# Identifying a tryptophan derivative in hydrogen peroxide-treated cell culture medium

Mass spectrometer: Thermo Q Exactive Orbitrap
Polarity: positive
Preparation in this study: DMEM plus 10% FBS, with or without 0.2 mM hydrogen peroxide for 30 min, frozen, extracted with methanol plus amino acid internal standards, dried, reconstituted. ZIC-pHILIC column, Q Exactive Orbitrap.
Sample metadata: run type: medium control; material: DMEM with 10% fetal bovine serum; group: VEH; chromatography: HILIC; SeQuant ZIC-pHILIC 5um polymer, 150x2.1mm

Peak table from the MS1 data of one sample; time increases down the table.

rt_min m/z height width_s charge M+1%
3.29 194.0963 1.7e5 8 - -
3.29 268.1744 1.5e5 13 - -
3.29 247.1532 8.2e4 7 - -
3.29 229.1176 5.4e4 5 - -
3.29 248.1483 4.1e4 10 - -
3.29 182.0807 4.0e4 5 - -
3.29 302.3042 3.4e4 7 - -
3.31 450.2322 7.4e4 7 - -
3.31 330.2112 5.8e4 9 - -
3.31 243.1695 5.4e4 8 - -
3.31 227.0696 5.1e4 5 - -
3.31 186.0944 4.5e4 5 - -
3.33 182.0573 3.5e5 8 - -
3.33 142.0974 3.1e5 8 - -
3.33 230.1745 3.0e5 7 - -
3.33 212.1639 2.5e5 7 - -
3.33 184.1077 2.3e5 8 - -
3.33 187.1073 2.1e5 9 - -
3.33 203.1385 2.0e5 9 - -
3.33 215.1274 1.8e5 9 - -
3.33 128.1070 1.5e5 9 - -
3.33 135.1015 1.4e5 9 - -
3.33 245.1852 1.3e5 9 - -
3.33 211.1436 1.0e5 12 - -
3.33 206.0571 8.9e4 6 - -
3.33 131.1179 8.6e4 5 - -
3.33 232.1537 7.2e4 16 - -
3.33 194.1535 6.6e4 26 - -
3.33 314.1798 6.6e4 9 - -
3.33 220.1536 6.0e4 9 - -
3.33 149.0959 4.1e4 16 - -
3.33 313.1747 3.9e4 9 - -
3.33 307.0956 3.6e4 21 - -
3.33 147.0473 3.6e4 5 - -
3.36 274.2730 3.3e5 19 1 17
3.36 326.1969 3.3e5 6 - -
3.36 400.1603 3.3e5 8 - -
3.36 262.1639 2.6e5 8 - -
3.36 167.1064 2.5e5 12 - -
3.36 89.0601 2.3e5 5 - -
